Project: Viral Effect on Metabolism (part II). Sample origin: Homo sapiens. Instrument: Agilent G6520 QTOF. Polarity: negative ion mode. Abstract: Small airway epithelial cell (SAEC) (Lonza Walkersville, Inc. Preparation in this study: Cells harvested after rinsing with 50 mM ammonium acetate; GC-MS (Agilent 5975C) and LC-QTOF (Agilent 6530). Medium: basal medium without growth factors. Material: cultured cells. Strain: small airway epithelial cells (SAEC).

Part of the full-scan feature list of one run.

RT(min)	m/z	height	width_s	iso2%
13.49	516.295	1.4e3	19	-
13.49	318.261	1.4e3	25	-
13.49	152.015	1.2e3	13	-
13.51	273.239	1.4e3	28	-
13.51	409.278	1.3e3	65	-
13.51	406.251	1.3e3	14	-
13.53	351.094	1.9e3	59	-
13.53	230.990	1.9e3	7	-
13.53	358.116	1.6e3	6	-
13.53	472.251	1.6e3	20	-
13.53	565.323	1.4e3	40	-
13.53	167.036	1.3e3	15	-
13.54	78.960	3.5e3	13	-
13.54	263.102	1.6e3	9	-
13.54	118.954	1.2e3	20	-
13.56	174.059	2.7e3	63	-
13.56	530.303	1.7e3	27	-
13.56	445.278	1.6e3	24	-
13.56	260.008	1.5e3	16	-
13.58	390.135	1.7e3	20	-
13.58	95.962	1.6e3	14	-
13.58	502.251	1.3e3	45	-
13.58	123.993	1.3e3	15	-
13.59	688.948	1.8e3	11	-
13.59	195.037	1.5e3	52	-
13.59	540.312	1.4e3	41	-
13.59	531.289	1.3e3	21	-
13.61	580.963	1.9e3	11	-
13.63	391.245	1.8e3	22	-
13.63	621.357	1.2e3	29	-
13.64	530.966	3.8e3	10	-
13.64	330.982	1.5e3	16	-
13.64	574.956	1.2e3	10	-
13.66	188.938	3.1e3	63	-
13.66	608.383	2.2e3	63	-
13.66	365.230	2.2e3	26	-
13.66	271.023	2.0e3	6	-
13.66	339.035	1.3e3	5	-
13.68	293.177	1.3e3	41	-
13.69	480.968	3.8e3	12	-
13.69	253.071	1.7e3	12	-
13.69	673.479	1.3e3	13	-
13.69	248.048	1.3e3	28	-
13.71	517.283	2.0e3	47	-
13.71	72.971	1.2e3	25	-
13.71	130.992	1.2e3	18	-
13.73	330.987	1.6e3	10	-
13.74	513.291	1.6e3	8	-
13.74	255.025	1.6e3	29	-
13.74	645.444	1.6e3	17	-
13.76	291.102	2.5e3	61	-
13.76	205.054	2.2e3	56	-
13.76	635.358	2.0e3	63	-
13.76	60.994	1.8e3	61	-
13.76	318.147	1.4e3	61	-
13.76	258.921	1.4e3	61	-
13.78	173.958	1.8e3	21	-
13.78	501.266	1.6e3	39	-
13.79	460.302	2.2e3	62	-
13.79	472.255	1.9e3	40	-
13.79	471.266	1.7e3	8	-
13.79	174.957	1.6e3	13	-
13.79	533.258	1.2e3	18	-
13.81	325.018	1.7e3	8	-
13.81	222.887	1.3e3	18	-
13.81	244.906	1.2e3	61	-
13.81	415.273	1.2e3	42	-
13.83	435.287	3.1e3	22	-
13.83	347.211	2.0e3	65	-
13.83	260.881	1.8e3	59	-
13.83	497.275	1.5e3	46	-
13.83	388.133	1.5e3	42	-
13.83	114.926	1.4e3	41	-
13.83	404.230	1.4e3	63	-
13.83	140.941	1.2e3	10	-
13.84	391.247	2.5e3	64	-
13.84	271.016	2.0e3	14	-
13.84	195.033	1.3e3	11	-
13.84	235.182	1.2e3	29	-
13.86	365.234	2.0e3	6	-
13.86	471.263	1.7e3	30	-
13.86	619.331	1.2e3	16	-
13.88	490.295	1.6e3	8	-
13.88	430.247	1.2e3	52	-
13.89	210.915	1.5e3	43	-
13.91	313.080	2.5e3	12	-
13.91	462.279	1.5e3	30	-
13.93	591.336	2.1e3	62	-
13.93	450.309	1.9e3	56	-
13.93	335.063	1.3e3	11	-
13.93	499.277	1.2e3	24	-
13.94	297.105	2.9e3	12	-
13.94	365.110	1.7e3	58	-
13.94	583.349	1.6e3	65	-
13.94	257.112	1.2e3	14	-
13.94	319.089	1.2e3	17	-
13.96	345.086	1.3e3	7	-
13.98	263.038	2.5e3	62	-
13.98	253.217	1.3e3	36	-
13.99	194.940	1.6e3	39	-
13.99	529.282	1.5e3	41	-
13.99	477.323	1.4e3	23	-
14.01	154.916	3.8e3	38	-
14.03	236.862	2.5e3	44	-
14.03	365.233	1.9e3	7	-
14.03	662.371	1.5e3	60	-
14.04	325.020	1.9e3	25	-
14.04	274.101	1.7e3	17	-
14.04	369.100	1.2e3	19	-
14.06	435.285	3.4e3	20	-
14.06	473.282	3.3e3	63	-
14.08	488.961	2.6e3	25	-
14.08	274.053	2.0e3	24	-
14.08	445.280	1.6e3	7	-
14.08	276.854	1.4e3	44	-
14.08	624.404	1.4e3	63	-
14.08	406.248	1.3e3	20	-
14.08	326.851	1.2e3	45	-
14.09	445.053	1.7e3	6	-
14.09	511.268	1.5e3	6	-
14.09	180.989	1.5e3	14	-
14.09	565.318	1.3e3	30	-
14.11	235.181	1.6e3	25	-
14.11	637.345	1.5e3	63	-
14.11	255.026	1.3e3	15	-
14.11	530.301	1.3e3	28	-
14.11	420.249	1.3e3	10	-
14.11	502.346	1.3e3	35	-
14.13	414.253	2.0e3	33	-
14.13	271.081	1.7e3	36	-
14.13	592.326	1.5e3	5	-
14.13	540.308	1.2e3	15	-
14.14	365.229	2.2e3	13	-
14.14	448.266	2.2e3	47	-
14.14	513.286	1.8e3	28	-
14.14	495.266	1.1e3	13	-
14.16	515.293	2.5e3	63	-
14.16	271.026	2.4e3	13	-
14.16	418.252	1.9e3	41	-
14.16	261.127	1.8e3	61	-
14.16	254.023	1.4e3	29	-
14.16	309.081	1.2e3	16	-
14.16	564.343	1.2e3	15	-
14.18	582.369	3.0e3	62	-
14.18	196.994	2.3e3	59	-
14.18	194.941	1.7e3	22	-
14.18	330.984	1.5e3	24	-
14.18	293.177	1.2e3	23	-
14.19	449.289	3.7e3	64	-
14.19	289.117	2.4e3	6	-
14.19	609.354	2.0e3	37	-
14.19	262.074	1.8e3	47	-
14.19	155.947	1.3e3	39	-
14.19	430.246	1.2e3	10	-
14.19	361.189	1.2e3	65	-
14.21	380.976	2.4e3	30	-
14.21	375.179	1.6e3	14	-
14.21	277.056	1.6e3	61	-
14.21	592.331	1.5e3	12	-
14.23	432.265	2.3e3	63	-
14.23	174.957	1.8e3	25	-
14.23	445.274	1.5e3	7	-
14.24	136.937	2.8e3	63	-
14.24	497.275	1.7e3	18	-
14.24	419.254	1.4e3	10	-
14.24	392.241	1.3e3	17	-
14.24	491.281	1.2e3	15	-
14.26	304.169	2.6e3	62	-
14.26	220.065	2.5e3	57	-
14.26	533.257	1.3e3	12	-
14.28	202.054	3.6e3	63	-
14.28	476.332	3.2e3	65	-
14.28	121.029	3.0e3	46	-
14.28	263.104	1.6e3	41	-
14.28	511.265	1.4e3	8	-
14.28	444.248	1.3e3	8	-
14.29	663.355	1.7e3	61	-
14.29	276.224	1.2e3	12	-
14.34	116.969	2.5e3	6	-
14.36	60.999	1.4e3	6	-
14.36	446.278	1.4e3	6	-
14.36	377.200	1.3e3	7	-
14.38	232.936	2.5e3	6	-
14.38	132.944	2.5e3	6	-
14.41	291.104	2.8e3	7	-
14.41	515.296	2.3e3	17	-
14.41	517.287	2.0e3	11	-
14.41	637.344	1.9e3	12	-
14.41	330.986	1.7e3	6	-
14.41	347.214	1.6e3	15	-
14.41	419.262	1.3e3	7	-
14.43	477.326	1.3e3	21	-
14.43	619.335	1.3e3	13	-
14.44	271.023	2.4e3	11	-
14.44	432.268	2.3e3	5	-
14.44	414.254	1.8e3	17	-
14.44	271.080	1.8e3	17	-
14.44	608.384	1.8e3	18	-
14.44	592.330	1.5e3	15	-
14.44	365.113	1.4e3	8	-
14.44	253.218	1.4e3	6	-
14.44	254.024	1.2e3	7	-
14.44	423.276	1.1e3	5	-
14.46	188.938	2.2e3	8	-
14.46	391.246	2.2e3	11	-
14.46	475.304	2.1e3	9	-
14.46	471.261	1.7e3	13	-
14.46	583.344	1.7e3	6	-
14.46	60.994	1.6e3	10	-
14.46	444.248	1.4e3	16	-
14.46	1034.992	1.4e3	27	-
14.46	180.993	1.4e3	31	-
14.46	529.282	1.3e3	13	-
14.46	415.277	1.3e3	12	-
14.46	286.049	1.3e3	5	-
14.46	280.984	1.2e3	14	-
14.48	514.300	3.1e3	14	-
14.48	591.335	1.9e3	16	-
14.48	460.304	1.9e3	10	-
14.48	262.078	1.8e3	12	-
14.48	375.180	1.7e3	4	-
14.48	345.089	1.6e3	4	-
14.48	261.126	1.4e3	7	-
14.48	297.202	1.3e3	9	-
14.48	543.299	1.2e3	15	-
14.49	202.054	3.5e3	10	-
14.49	174.059	2.8e3	12	-
14.49	232.925	2.6e3	15	-
14.49	274.054	1.9e3	9	-
14.49	236.862	1.8e3	6	-
14.49	351.092	1.8e3	13	-
14.49	450.309	1.7e3	17	-
14.49	472.257	1.5e3	14	-
14.49	490.286	1.4e3	12	-
14.49	235.181	1.3e3	24	-
14.49	511.285	1.3e3	10	-
14.49	501.264	1.2e3	11	-
14.51	463.284	2.5e3	14	-
14.51	194.940	1.9e3	9	-
14.51	472.250	1.6e3	11	-
14.51	503.280	1.5e3	12	-
14.51	497.276	1.4e3	15	-
14.51	404.234	1.3e3	18	-
14.51	429.262	1.3e3	10	-
14.51	577.253	1.3e3	10	-
14.51	215.036	1.2e3	11	-
14.53	488.282	2.2e3	9	-
14.53	417.268	2.2e3	7	-
14.53	325.020	1.9e3	12	-
14.53	220.066	1.9e3	12	-
14.53	446.249	1.3e3	6	-
14.54	487.281	3.9e3	10	-
14.54	460.309	1.7e3	8	-
14.54	540.312	1.2e3	14	-
14.56	284.268	2.5e3	158	-
14.56	205.053	1.9e3	13	-
14.56	318.261	1.6e3	25	-
14.56	530.303	1.4e3	14	-
14.56	281.249	1.1e3	19	-
14.59	195.035	1.4e3	40	-
14.59	425.952	1.2e3	19	-
14.61	367.018	2.5e3	20	-
14.61	271.083	1.2e3	8	-
14.63	372.021	1.6e3	28	-
14.63	116.072	1.4e3	36	-
14.63	180.989	1.3e3	16	-
14.63	382.991	1.2e3	20	-
14.63	480.968	1.2e3	21	-
14.64	143.105	2.5e3	26	-
14.64	717.060	1.5e3	19	-
14.68	155.082	3.6e3	17	-
14.68	146.046	2.5e3	16	-
14.68	141.066	2.5e3	15	-
14.68	167.045	2.3e3	16	-
14.68	1040.068	2.2e3	7	-
14.68	733.033	1.5e3	20	-
14.68	347.032	1.5e3	15	-
14.68	713.051	1.4e3	17	-
14.68	727.025	1.4e3	15	-
14.68	1019.136	1.2e3	13	-
14.68	261.105	1.2e3	7	-
14.68	588.955	1.2e3	22	-
14.69	996.151	3.3e3	12	50
14.69	964.206	2.8e3	11	-
14.69	982.171	2.8e3	14	-
14.69	185.057	2.3e3	15	-
14.69	184.109	2.2e3	15	-
14.69	304.056	1.5e3	14	-
14.69	152.535	1.5e3	15	-
14.69	1020.135	1.3e3	13	-
14.71	1002.164	3.5e3	12	42
14.71	198.088	2.8e3	16	-
14.71	127.052	2.2e3	17	-
14.71	199.074	1.9e3	16	-
14.71	216.098	1.6e3	16	-
14.71	986.188	1.6e3	12	35
14.71	410.048	1.4e3	19	-
14.71	1024.146	1.2e3	14	37
14.71	171.084	1.2e3	8	-
14.73	145.062	3.7e3	16	-
14.73	197.056	3.3e3	13	-
14.73	242.078	3.0e3	15	-
14.73	1018.137	2.9e3	12	-
14.73	179.045	2.9e3	15	-
14.73	368.012	2.9e3	23	-
14.73	153.067	2.7e3	16	-
14.73	679.105	2.7e3	18	-
14.73	310.073	2.2e3	10	-
14.73	1034.095	1.2e3	9	-
14.74	238.082	2.7e3	18	-
14.74	383.985	1.6e3	24	-
14.74	712.055	1.3e3	17	-
14.74	131.045	1.2e3	11	-
14.76	181.060	2.2e3	19	-
14.78	538.958	2.0e3	36	-
14.78	171.138	1.9e3	55	-
14.79	430.972	1.8e3	41	-
14.79	255.078	1.4e3	17	-
14.81	635.359	1.6e3	45	-
14.81	199.170	1.4e3	57	-
14.89	253.068	1.9e3	10	-
14.89	291.103	1.8e3	8	-
14.89	318.076	1.2e3	28	-
14.91	488.962	3.2e3	23	-
14.93	380.976	2.8e3	30	-
14.93	475.300	2.4e3	61	-
14.93	499.286	1.2e3	13	-
14.94	262.076	1.8e3	35	-
14.94	460.301	1.6e3	11	-
14.94	503.276	1.5e3	39	-
14.94	145.059	1.3e3	7	-
14.94	318.264	1.2e3	6	-
14.96	206.073	2.1e3	11	-
14.96	652.156	1.4e3	7	-
14.96	516.294	1.4e3	8	-
14.96	446.256	1.2e3	14	-
14.98	237.091	3.4e3	57	-
14.98	173.033	3.1e3	10	-
14.98	202.059	2.9e3	14	-
14.98	265.147	2.9e3	66	-
14.98	230.990	2.0e3	27	-
14.98	448.270	1.9e3	222	-
14.98	235.181	1.4e3	87	-
14.98	403.973	1.2e3	10	-
14.99	489.280	3.4e3	15	-
14.99	365.111	1.4e3	20	-
14.99	406.248	1.3e3	134	-
14.99	385.030	1.2e3	7	-
15.01	471.265	1.5e3	23	-
15.01	261.128	1.3e3	17	-
15.01	409.277	1.3e3	20	-
15.03	379.093	2.6e3	35	-
15.03	513.286	1.6e3	14	-
15.03	662.370	1.3e3	36	-
15.03	444.245	1.3e3	32	-
15.04	438.965	2.9e3	37	-
15.04	463.286	2.4e3	15	-
15.04	470.254	2.0e3	36	-
15.04	635.355	1.8e3	20	70
15.04	192.070	1.6e3	52	-
15.04	334.144	1.4e3	47	-
15.06	330.982	2.5e3	49	-
15.06	263.039	2.4e3	38	-
15.06	515.294	2.2e3	27	-
15.06	472.255	1.6e3	42	-
15.06	513.281	1.4e3	9	-
15.06	263.102	1.3e3	24	-
15.06	485.255	1.2e3	9	-
15.06	462.273	1.2e3	8	-
15.08	517.284	1.6e3	25	-
15.09	514.299	2.9e3	43	-
15.09	274.054	1.9e3	35	-
15.09	347.211	1.7e3	65	-
15.09	474.273	1.5e3	21	-
15.09	414.255	1.3e3	8	-
15.09	286.048	1.2e3	29	-
15.09	529.282	1.2e3	22	-
15.11	489.279	3.5e3	51	-
15.11	196.995	2.6e3	44	-
15.11	209.069	2.5e3	110	-
15.11	365.230	2.2e3	75	-
15.11	220.066	1.9e3	36	-
15.11	375.180	1.8e3	35	-
15.11	166.026	1.3e3	23	-
15.11	491.275	1.3e3	11	-
15.11	415.277	1.2e3	20	-
15.11	516.281	1.2e3	8	-
15.13	227.202	2.2e3	260	-
15.13	388.132	1.5e3	24	-
15.13	477.325	1.4e3	17	-
15.13	337.233	1.3e3	117	-
15.13	420.255	1.2e3	8	-
15.14	388.971	2.2e3	33	-
15.14	339.032	2.0e3	27	-
15.14	271.080	1.8e3	34	-
15.14	365.109	1.4e3	27	-
15.14	592.330	1.2e3	48	-
15.16	253.217	1.4e3	44	-
15.16	413.129	1.3e3	9	-
15.16	359.199	1.2e3	12	-
